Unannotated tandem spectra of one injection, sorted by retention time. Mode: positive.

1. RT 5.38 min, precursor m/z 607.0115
182.080|7;
183.149|12;
211.144|17;
212.146|7;
217.134|9;
223.157|10;
251.150|14;
279.146|11;
295.061|7;
327.164|7;
332.186|8;
364.181|8;
382.190|100;
383.194|22;
384.190|7;
388.218|9;
392.218|41;
393.221|16;
402.215|7;
402.717|9;
411.218|8;
436.745|11;
438.232|8;
450.740|11;
459.749|8;
467.280|11;
495.272|46;
496.277|14

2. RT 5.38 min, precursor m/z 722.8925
230.115|8;
238.119|22;
245.129|9;
246.143|11;
256.130|28;
327.203|22;
337.186|9;
355.197|32;
356.201|11;
416.222|13;
426.235|14;
444.245|100;
445.248|22;
451.739|22;
452.242|14;
463.234|16;
487.275|9;
497.238|17;
501.274|10;
543.313|11;
558.780|8;
579.306|12;
605.266|20;
608.381|11;
620.332|8;
628.834|8;
718.348|21;
719.354|11

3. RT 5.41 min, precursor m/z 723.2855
189.123|7;
199.109|9;
238.119|17;
256.130|22;
327.203|23;
347.194|10;
355.197|28;
356.201|8;
359.681|8;
416.221|6;
444.245|100;
445.248|16;
451.739|14;
452.242|9;
485.279|12;
497.237|9;
501.272|16;
501.775|10;
543.312|7;
605.266|26;
606.268|11;
606.823|7;
607.323|6;
619.830|7;
628.834|12;
629.336|8;
712.692|6;
718.351|15

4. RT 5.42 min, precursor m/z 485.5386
199.108|29;
200.113|9;
211.143|18;
227.103|57;
239.151|23;
258.162|19;
270.125|10;
288.133|32;
289.139|11;
298.122|13;
307.178|10;
316.128|18;
317.136|11;
328.198|45;
345.221|19;
380.207|13;
413.181|23;
419.731|10;
425.227|15;
427.263|13;
428.738|100;
429.237|54;
429.737|25;
430.240|10;
442.256|13;
444.243|11;
444.292|44;
445.294|16

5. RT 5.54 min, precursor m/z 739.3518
186.088|15;
199.181|25;
227.175|30;
228.135|11;
257.124|20;
299.172|57;
327.165|11;
341.219|65;
342.220|12;
356.144|26;
367.172|11;
368.157|12;
384.260|16;
385.182|16;
395.229|10;
412.255|100;
413.257|21;
455.213|37;
476.740|18;
477.242|12;
480.317|13;
497.343|18;
498.268|14;
525.339|23;
568.297|20;
588.315|9;
588.568|12;
696.354|14

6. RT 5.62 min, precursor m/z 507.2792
199.181|3;
201.124|10;
201.138|8;
202.132|3;
219.112|3;
229.120|13;
247.107|6;
255.065|100;
256.069|9;
257.071|3;
257.129|8;
265.118|3;
279.170|5;
280.170|2;
308.199|2;
310.213|3;
344.163|6;
357.075|3

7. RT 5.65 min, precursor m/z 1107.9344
163.061|6;
259.081|17;
295.103|7;
321.081|7;
339.093|8;
381.315|7;
409.345|6;
421.345|59;
422.347|20;
439.356|100;
440.359|43;
441.362|8;
457.367|43;
458.370|18;
459.371|6;
553.386|8;
571.397|8;
575.305|6;
589.406|7;
597.377|9;
615.389|13;
633.396|11;
745.395|6;
745.895|6;
861.957|7;
862.438|6;
862.938|5;
869.438|6

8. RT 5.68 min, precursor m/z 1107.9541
259.082|10;
295.104|8;
309.082|7;
381.314|8;
381.707|6;
409.347|6;
421.345|52;
422.349|18;
439.356|100;
440.360|34;
457.366|37;
458.369|12;
461.920|6;
487.021|6;
553.388|9;
571.396|11;
572.400|6;
597.378|9;
615.388|13;
633.398|6;
678.365|6;
708.023|7;
708.687|7;
727.802|6;
745.394|6;
762.401|16;
763.409|10;
862.944|7

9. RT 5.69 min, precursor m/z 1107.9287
295.103|10;
339.095|11;
421.345|59;
422.348|15;
423.358|10;
439.356|100;
440.359|24;
457.366|49;
458.369|15;
508.596|17;
615.346|11;
615.386|15;
622.829|12;
623.075|24;
623.332|18;
629.826|20;
630.078|13;
630.334|21;
630.581|11;
678.360|11;
708.024|18;
708.358|23;
708.692|10;
762.399|14;
830.435|13;
861.949|11;
862.444|17;
1061.526|15

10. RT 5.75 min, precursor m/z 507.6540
217.134|68;
218.137|12;
227.176|8;
245.128|100;
246.131|23;
263.139|52;
360.192|26;
361.193|9;
392.198|20;
393.200|9;
410.205|11;
453.256|6

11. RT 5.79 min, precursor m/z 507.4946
201.139|4;
217.134|63;
218.138|17;
227.176|43;
245.128|100;
246.132|17;
263.139|42;
264.142|5;
360.191|26;
361.199|7;
392.198|27;
393.200|7;
410.204|7;
453.341|12;
475.323|5

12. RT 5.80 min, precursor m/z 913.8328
256.128|11;
273.157|8;
284.198|9;
327.202|29;
328.208|7;
355.196|35;
356.200|7;
426.233|31;
427.236|13;
511.325|8;
525.302|11;
539.318|21;
540.318|12;
596.340|7;
610.354|6;
610.401|6;
612.312|9;
630.324|100;
631.327|23;
632.329|12;
638.385|33;
639.385|10;
709.423|19;
710.426|15;
729.393|14;
730.396|7;
766.417|9;
899.461|8

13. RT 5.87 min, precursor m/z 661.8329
201.124|43;
216.134|49;
217.134|35;
219.135|76;
220.139|33;
246.146|100;
345.210|47;
370.242|48;
387.220|46;
436.262|43;
478.279|34;
480.281|39;
484.768|34;
485.261|49;
493.770|41;
525.341|60;
525.841|43;
539.329|43;
547.779|34;
555.346|35;
556.349|34;
574.649|52;
574.871|54;
575.377|36;
588.868|63;
593.829|42;
631.339|34;
640.363|34

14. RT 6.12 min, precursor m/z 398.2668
159.082|6;
167.070|4;
172.097|17;
173.101|5;
187.112|4;
204.103|13;
214.124|4;
215.107|30;
216.111|4;
232.135|4;
233.119|5;
260.128|9;
261.113|16;
262.116|5;
274.109|6;
276.122|7;
278.139|100;
279.142|21;
292.117|5;
332.126|5

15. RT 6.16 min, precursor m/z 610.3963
183.149|9;
227.174|6;
261.161|11;
272.159|7;
316.187|11;
398.159|13;
401.224|6;
419.225|6;
514.294|6;
532.315|10;
553.780|100;
554.282|55;
554.782|23;
554.857|8;
555.281|7;
599.323|8

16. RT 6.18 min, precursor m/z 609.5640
229.118|5;
233.165|14;
261.160|6;
272.160|7;
316.186|6;
388.223|5;
398.158|14;
401.217|10;
419.228|8;
495.286|5;
553.781|100;
554.281|77;
554.780|32;
554.849|5;
555.281|10

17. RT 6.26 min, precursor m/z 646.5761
169.098|6;
175.107|5;
199.181|7;
213.161|10;
219.149|29;
227.176|21;
244.129|44;
245.133|8;
247.145|90;
248.148|17;
261.159|4;
288.191|9;
312.155|4;
326.244|13;
346.213|5;
351.252|4;
357.212|5;
360.228|100;
361.231|23;
401.275|6;
445.317|13;
459.296|10;
460.167|8;
473.312|44;
474.314|7;
544.387|4;
572.381|10;
573.250|12

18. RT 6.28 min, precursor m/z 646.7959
169.097|4;
175.109|5;
199.181|6;
213.160|17;
219.149|28;
227.176|18;
244.130|51;
245.132|6;
247.145|88;
248.148|13;
288.192|9;
315.206|4;
326.244|13;
360.228|100;
361.232|21;
374.243|4;
401.276|5;
445.317|11;
446.321|5;
459.296|9;
460.165|6;
473.311|39;
474.314|10;
544.387|5;
572.379|9;
573.252|10;
573.381|4;
644.843|6

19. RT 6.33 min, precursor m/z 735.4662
225.122|18;
227.102|16;
243.132|16;
274.117|15;
279.134|100;
302.108|21;
351.205|34;
447.168|20;
510.267|18;
545.803|17;
551.281|15;
559.293|26;
559.802|26;
611.277|14;
615.337|15;
625.822|51;
626.323|20;
626.336|22;
626.825|19;
628.292|17;
629.329|31;
679.878|19;
727.369|14;
728.386|45;
728.901|23;
732.390|36;
732.886|17;
733.401|15

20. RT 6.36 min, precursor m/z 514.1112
188.071|82;
189.074|8;
199.109|14;
199.181|50;
205.097|76;
227.176|100;
228.178|18;
238.119|40;
256.129|70;
257.131|9;
258.144|16;
273.156|10;
276.134|45;
277.138|9;
298.213|92;
299.216|17;
327.166|10;
327.202|65;
328.206|12;
355.197|74;
356.200|15;
369.286|12;
397.280|15;
398.239|17;
408.224|9;
426.234|37;
427.237|8;
468.281|13

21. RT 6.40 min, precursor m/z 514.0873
188.071|60;
189.075|7;
199.108|16;
199.181|38;
200.184|8;
205.098|71;
227.176|84;
228.178|12;
230.128|10;
238.119|27;
256.129|69;
258.144|8;
276.135|54;
277.136|9;
298.213|100;
299.216|14;
327.166|13;
327.203|54;
328.206|9;
355.198|66;
356.200|10;
369.284|13;
397.281|16;
398.240|21;
408.226|9;
426.235|37;
427.239|11;
468.282|15

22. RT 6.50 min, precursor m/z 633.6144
169.097|13;
205.096|11;
217.135|39;
245.130|74;
246.133|9;
282.181|48;
283.181|11;
298.155|11;
302.099|9;
316.166|100;
317.169|29;
318.179|25;
389.218|8;
401.253|39;
429.250|51;
430.252|9;
486.271|19;
487.273|11;
575.298|13;
575.967|7;
587.332|8;
596.308|8;
625.334|9;
625.838|9;
626.329|8

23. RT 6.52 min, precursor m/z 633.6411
169.099|10;
205.096|13;
217.135|29;
218.136|5;
245.128|60;
246.131|16;
254.144|6;
282.182|44;
283.183|5;
288.172|6;
298.154|9;
316.166|100;
317.168|17;
318.180|31;
319.184|6;
401.253|44;
402.260|8;
429.248|38;
430.253|14;
486.271|32;
487.272|9;
557.614|5;
573.821|5;
575.291|5;
575.635|5;
596.314|6;
625.335|5

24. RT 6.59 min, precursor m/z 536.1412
183.150|18;
198.125|16;
211.144|27;
226.119|95;
227.122|19;
268.165|76;
276.134|39;
277.119|28;
294.146|25;
310.212|26;
339.239|23;
351.203|21;
353.254|25;
367.233|22;
374.170|86;
375.174|18;
381.248|18;
391.196|100;
392.200|31;
393.248|42;
411.257|25;
435.297|14;
450.269|20;
452.324|14;
464.285|15;
480.316|17;
492.318|15;
510.328|13

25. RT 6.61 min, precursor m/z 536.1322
166.087|21;
183.149|25;
198.124|15;
211.144|37;
226.118|74;
240.171|16;
268.165|70;
276.134|48;
277.118|37;
294.144|33;
296.196|14;
310.212|25;
339.238|25;
351.201|24;
353.255|36;
367.232|23;
374.171|86;
375.172|17;
391.196|100;
392.201|25;
393.249|47;
411.260|20;
435.296|18;
450.271|26;
452.321|19;
464.286|14;
480.318|16;
492.316|17

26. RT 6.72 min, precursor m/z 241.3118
168.175|45;
182.156|9;
184.120|6;
185.129|9;
213.197|100;
214.200|17

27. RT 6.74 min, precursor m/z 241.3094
157.133|4;
168.175|52;
169.177|8;
182.155|6;
184.120|14;
185.129|5;
196.170|4;
213.196|100;
214.200|11

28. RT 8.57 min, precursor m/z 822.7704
188.056|7;
232.081|4;
236.111|59;
237.113|8;
238.107|4;
275.089|4;
293.098|100;
293.132|91;
294.101|12;
294.134|20;
295.130|5;
311.107|17;
312.109|6;
332.108|5;
380.163|12;
398.174|13;
506.194|6;
512.171|5;
524.203|7;
530.181|11;
567.212|44;
568.214|10;
569.216|4;
585.221|79;
586.225|23;
587.224|7;
603.232|10;
604.232|4

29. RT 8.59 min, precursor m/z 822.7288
236.111|52;
237.113|7;
275.087|4;
293.098|89;
293.132|100;
294.101|9;
294.135|12;
295.127|4;
311.109|20;
332.108|6;
380.162|12;
381.164|7;
398.173|10;
399.176|3;
506.194|5;
512.172|4;
530.185|8;
542.216|4;
549.200|3;
567.210|34;
568.212|7;
569.207|4;
585.222|67;
586.224|27;
587.227|8;
603.230|7;
604.233|4;
804.300|3

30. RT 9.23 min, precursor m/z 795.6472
236.111|100;
237.113|21;
238.106|7;
254.119|4;
265.137|3;
293.132|85;
294.135|19;
295.130|6;
380.163|19;
381.169|5;
398.174|27;
399.177|7

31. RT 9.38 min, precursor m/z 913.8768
201.165|4;
203.179|12;
205.157|4;
207.174|10;
215.180|5;
217.196|5;
221.191|10;
225.076|5;
233.190|7;
269.066|6;
273.060|5;
287.076|5;
305.086|14;
315.269|7;
323.098|6;
383.330|8;
405.349|17;
406.358|5;
423.362|99;
424.365|32;
425.371|7;
441.372|100;
442.375|42;
443.378|6;
599.393|19;
600.397|12;
617.403|9;
781.472|6

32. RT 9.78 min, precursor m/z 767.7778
189.164|11;
203.180|14;
207.174|8;
215.181|6;
217.195|7;
219.173|6;
221.190|11;
233.190|8;
235.205|7;
236.110|7;
245.189|6;
261.220|6;
269.223|6;
293.131|13;
329.281|7;
351.304|8;
365.318|9;
382.179|10;
383.331|8;
405.349|8;
423.361|100;
424.363|24;
425.369|11;
441.372|86;
442.374|28;
443.378|8;
599.393|13;
600.398|8

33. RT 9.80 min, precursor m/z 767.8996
177.164|4;
189.163|4;
203.180|11;
205.158|5;
207.175|6;
215.181|6;
217.195|8;
219.175|7;
221.190|11;
233.190|4;
236.110|6;
247.205|7;
273.058|7;
315.268|5;
382.177|6;
383.329|10;
405.351|14;
406.355|4;
411.361|7;
423.361|100;
424.365|35;
425.371|6;
441.372|94;
442.376|27;
443.378|7;
581.378|5;
599.393|15;
600.397|5

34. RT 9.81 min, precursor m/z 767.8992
163.147|5;
189.163|7;
203.180|14;
207.174|6;
215.179|5;
217.196|6;
219.175|9;
221.191|10;
229.195|6;
233.191|8;
247.205|9;
315.267|7;
365.320|7;
382.180|6;
383.329|10;
384.337|5;
405.350|18;
406.352|7;
411.360|5;
423.361|99;
424.364|37;
425.368|6;
441.372|100;
442.375|36;
443.377|6;
581.383|6;
599.394|15;
600.397|5

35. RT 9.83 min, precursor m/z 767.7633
189.164|6;
203.180|14;
204.182|7;
205.160|9;
207.173|9;
215.179|8;
217.195|11;
221.189|9;
229.197|8;
233.190|9;
243.211|7;
273.060|6;
301.252|6;
313.253|8;
315.268|7;
383.329|9;
405.352|15;
406.354|7;
412.362|6;
423.361|81;
424.364|37;
425.366|7;
441.372|100;
442.374|29;
443.377|8;
581.378|11;
599.391|15;
600.398|8

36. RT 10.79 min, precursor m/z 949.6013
304.189|4;
360.217|5;
394.313|5;
438.299|17;
439.296|6;
444.308|4;
456.311|71;
457.312|18;
474.320|100;
475.323|29;
476.324|5;
549.235|4

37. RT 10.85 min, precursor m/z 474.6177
187.147|13;
191.144|9;
197.134|9;
199.149|10;
201.164|9;
209.132|9;
211.148|14;
213.164|11;
223.149|12;
224.127|15;
231.176|8;
244.206|8;
314.213|14;
332.219|21;
333.226|9;
342.205|16;
360.217|29;
361.221|11;
368.294|32;
369.294|11;
378.226|14;
394.310|18;
395.314|10;
420.288|21;
438.299|46;
439.301|16;
456.310|100;
457.313|33

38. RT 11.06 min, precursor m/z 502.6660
160.097|100;
161.100|9;
163.113|4;
173.131|5;
187.148|12;
189.164|5;
197.132|4;
201.165|4;
202.108|24;
207.103|5;
233.152|4;
270.170|10;
271.175|6;
297.187|6;
308.188|4;
336.217|9;
343.190|5;
350.233|6;
360.255|4;
378.263|52;
379.267|13;
388.247|5;
406.258|42;
407.261|14;
408.264|4;
466.331|4;
484.340|20;
485.342|9

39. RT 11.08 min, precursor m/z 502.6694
159.116|4;
160.097|100;
161.100|7;
163.111|6;
171.115|4;
172.096|5;
185.132|4;
187.148|6;
189.165|4;
199.148|4;
201.165|4;
202.108|20;
215.143|7;
233.152|4;
270.171|9;
308.185|4;
310.201|7;
315.194|4;
336.215|6;
350.233|7;
360.253|4;
378.263|39;
379.267|16;
388.247|7;
406.257|30;
407.262|8;
484.341|15;
485.346|6

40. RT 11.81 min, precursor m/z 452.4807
216.065|3;
219.210|5;
237.221|6;
280.264|17;
281.267|4;
311.258|100;
312.262|33;
441.297|2

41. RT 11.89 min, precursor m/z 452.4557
280.264|12;
311.258|100;
312.261|27

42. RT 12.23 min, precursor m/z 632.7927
222.095|13;
249.118|5;
250.126|100;
251.130|11;
268.136|5;
276.142|7;
278.121|33;
279.124|6;
296.130|4;
352.172|5;
354.187|5;
396.199|8;
414.209|7;
424.192|9;
442.204|29;
443.206|8;
460.214|17;
461.216|6;
478.225|5;
560.317|10;
561.322|6;
578.328|11;
579.334|8;
596.339|26;
597.342|15;
598.341|6;
614.351|15;
615.352|8

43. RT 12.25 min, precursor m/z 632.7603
222.095|8;
249.118|4;
250.126|100;
251.130|20;
262.126|5;
278.121|33;
279.123|5;
293.189|4;
296.131|6;
320.130|4;
352.173|5;
354.189|4;
396.197|7;
414.210|6;
424.192|10;
425.195|5;
442.203|20;
443.207|7;
460.215|15;
478.225|5;
560.319|8;
561.320|5;
578.328|19;
579.333|8;
596.339|25;
597.340|12;
614.350|14;
615.353|9

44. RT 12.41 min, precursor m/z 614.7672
250.126|100;
251.130|12;
266.121|6;
268.138|9;
278.121|24;
279.125|7;
296.130|11;
354.184|12;
358.184|13;
372.196|8;
373.200|8;
396.199|13;
402.207|8;
414.208|10;
442.200|10;
443.204|8;
450.717|6;
454.240|6;
460.212|15;
461.214|9;
478.292|21;
479.289|6;
520.340|10;
560.323|15;
578.330|32;
579.335|8;
596.339|35;
597.343|23

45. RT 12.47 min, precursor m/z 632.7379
250.127|100;
251.129|16;
252.123|4;
266.121|5;
268.136|7;
278.121|24;
279.124|5;
296.131|4;
354.188|12;
355.191|4;
372.199|11;
384.198|4;
396.199|6;
414.209|6;
424.193|5;
442.204|11;
454.240|3;
460.215|20;
461.217|5;
472.250|3;
560.318|7;
578.329|21;
579.332|7;
596.340|34;
597.343|13;
598.343|4;
614.350|34;
615.354|11

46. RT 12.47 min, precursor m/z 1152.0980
184.075|5;
250.126|19;
268.137|5;
278.122|7;
354.190|4;
358.180|5;
384.201|4;
396.196|7;
402.207|6;
414.211|9;
442.203|9;
460.211|15;
461.218|10;
520.339|100;
521.342|33;
522.344|4;
560.321|9;
561.321|4;
578.328|20;
579.334|10;
596.337|54;
597.342|21;
598.342|5;
599.337|5;
614.350|41;
615.352|13;
616.352|4;
655.341|4

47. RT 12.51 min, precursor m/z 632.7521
250.126|100;
251.129|18;
252.124|6;
266.121|8;
268.134|10;
278.121|24;
279.124|4;
296.132|6;
354.188|13;
355.192|6;
372.198|13;
384.197|4;
396.199|7;
414.209|8;
424.193|4;
442.204|12;
460.214|16;
461.219|7;
472.249|4;
560.315|8;
578.328|24;
579.331|8;
596.339|36;
597.342|16;
598.342|5;
614.349|37;
615.354|11;
616.354|5

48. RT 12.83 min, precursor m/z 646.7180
250.126|100;
251.130|18;
252.121|5;
266.119|7;
268.136|9;
278.120|17;
368.205|10;
372.200|7;
386.213|10;
396.196|8;
398.215|5;
410.213|10;
412.229|5;
428.226|8;
456.219|12;
457.218|5;
474.230|20;
475.232|8;
486.266|6;
504.278|5;
574.333|9;
575.336|7;
592.343|26;
593.346|9;
610.353|42;
611.358|12;
628.366|26;
629.368|12

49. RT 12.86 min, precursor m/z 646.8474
165.128|5;
250.126|100;
251.129|16;
266.120|10;
268.137|7;
278.121|20;
287.134|6;
296.130|5;
368.203|13;
372.199|10;
384.197|5;
386.215|15;
398.212|6;
410.214|13;
416.224|6;
428.224|11;
456.218|13;
474.230|21;
486.267|6;
556.323|5;
574.332|10;
575.337|7;
592.343|27;
593.345|12;
610.354|40;
611.357|15;
628.366|19;
629.368|13

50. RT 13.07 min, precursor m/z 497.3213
184.074|100;
185.077|9;
258.110|17;
313.273|16;
399.177|4;
401.192|9;
478.326|18;
479.330|7

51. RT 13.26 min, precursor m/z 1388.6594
193.159|22;
201.164|11;
229.160|10;
231.173|14;
273.148|12;
315.193|18;
325.179|18;
343.190|23;
353.209|18;
361.200|19;
421.273|30;
422.278|19;
439.285|100;
440.286|33;
455.278|24;
457.293|89;
458.296|30;
475.303|15;
817.484|15;
877.561|10;
895.572|22;
896.578|11;
913.581|45;
914.585|23;
915.588|12;
931.592|31;
932.597|14;
1369.879|12

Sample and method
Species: Sorangium cellulosum
Acquired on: maXis 4G
Study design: Method development for SPL-MS2, a data acquisition approach for LC-MS2 of myxobacterial extracts, compared with standard auto-MS2. Two Sorangium cellulosum strains were grown in several media, and extracts pooled from three biological replicates were measured in technical triplicate, together with medium blanks.
Medium: M medium
Method: SPL-MS2
Extract: culture extract
Strain: So ceGT47
Project: Sorangium cellulosum So ce38 and So ceGT47, various media, auto-MS2 and SPL-MS2
MassIVE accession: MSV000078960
